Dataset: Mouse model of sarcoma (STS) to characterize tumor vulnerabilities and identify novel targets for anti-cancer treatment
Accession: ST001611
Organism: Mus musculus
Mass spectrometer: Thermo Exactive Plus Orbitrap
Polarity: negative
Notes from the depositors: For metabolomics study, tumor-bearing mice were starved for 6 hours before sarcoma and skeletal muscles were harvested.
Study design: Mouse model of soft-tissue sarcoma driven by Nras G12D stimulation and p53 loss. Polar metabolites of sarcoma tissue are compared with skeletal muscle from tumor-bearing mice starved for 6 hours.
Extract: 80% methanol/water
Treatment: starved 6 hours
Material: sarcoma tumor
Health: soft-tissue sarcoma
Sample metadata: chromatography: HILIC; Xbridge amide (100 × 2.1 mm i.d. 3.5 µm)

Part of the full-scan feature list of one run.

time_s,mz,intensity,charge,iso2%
467,230.530,2.4e5,-,-
467,247.094,2.0e5,-,-
467,247.047,1.7e5,-,-
467,296.979,1.6e5,-,-
467,229.036,1.4e5,-,-
467,453.114,1.3e5,-,-
467,461.012,1.3e5,-,-
467,579.028,1.0e5,-,-
467,443.001,9.3e4,-,-
467,160.930,9.0e4,-,-
467,191.067,8.9e4,-,-
467,273.002,6.4e4,-,-
468,389.145,3.5e5,-,-
468,487.121,3.1e5,-,-
468,314.906,2.8e5,-,-
468,283.114,2.8e5,-,-
468,320.056,2.5e5,-,-
468,275.017,2.4e5,-,-
468,460.028,2.3e5,-,-
468,419.065,2.3e5,-,-
468,217.083,2.3e5,-,-
468,606.122,2.3e5,-,-
468,261.038,2.1e5,-,-
468,260.089,2.1e5,-,-
468,198.918,2.0e5,-,-
468,751.021,2.0e5,-,-
468,523.998,1.6e5,-,-
468,891.153,1.4e5,-,-
468,221.984,1.1e5,-,-
468,265.995,1.1e5,-,-
468,347.999,1.0e5,-,-
468,232.902,1.0e5,-,-
468,604.070,7.6e4,-,-
468,299.088,7.6e4,-,-
468,316.044,6.4e4,-,-
468,117.019,6.1e4,-,-
468,363.963,5.7e4,-,-
468,246.073,4.9e4,-,-
468,185.112,4.7e4,-,-
469,750.213,3.4e5,-,-
469,848.190,2.9e5,-,-
469,173.093,2.6e5,-,-
469,229.083,2.5e5,-,-
469,219.062,1.9e5,-,-
469,212.065,1.8e5,-,-
469,638.033,1.5e5,-,-
469,508.145,1.5e5,-,-
469,946.167,1.5e5,-,-
469,375.085,1.4e5,-,-
469,412.882,7.1e4,-,-
470,922.136,3.3e5,-,-
470,223.001,3.2e5,-,-
470,442.017,2.9e5,-,-
470,684.026,2.4e5,-,-
470,738.142,2.0e5,-,-
470,290.100,1.5e5,-,-
470,582.076,1.4e5,-,-
470,836.122,1.3e5,-,-
470,618.172,1.0e5,-,-
470,489.042,9.1e4,-,-
470,367.065,8.9e4,-,-
470,236.948,7.5e4,-,-
470,459.031,6.5e4,-,-
470,364.232,6.2e4,-,-
470,161.046,6.1e4,-,-
471,384.037,3.2e5,-,-
471,476.958,2.9e5,-,-
471,541.033,2.6e5,-,-
471,412.074,2.5e5,-,-
471,431.037,2.5e5,-,-
471,617.032,1.9e5,-,-
471,585.077,1.9e5,-,-
471,487.100,1.7e5,-,-
471,402.011,1.7e5,-,-
471,686.055,1.5e5,-,-
471,493.191,1.5e5,-,-
471,547.120,1.5e5,-,-
471,415.005,1.4e5,-,-
471,394.955,1.4e5,-,-
471,377.015,1.0e5,-,-
471,228.064,9.8e4,-,-
471,441.033,9.0e4,-,-
471,279.155,8.8e4,-,-
471,566.107,8.3e4,-,-
471,341.026,7.5e4,-,-
471,215.010,4.3e4,-,-
472,129.019,3.2e5,-,-
472,435.059,3.2e5,-,-
472,356.036,2.5e5,-,-
472,306.067,2.5e5,-,-
472,227.076,2.1e5,-,-
472,331.139,2.0e5,-,-
472,147.030,2.0e5,-,-
472,460.099,1.7e5,-,-
472,238.010,1.7e5,-,-
472,136.964,1.7e5,-,-
472,622.155,1.6e5,-,-
472,218.946,1.3e5,-,-
472,709.125,1.2e5,-,-
472,234.941,1.1e5,-,-
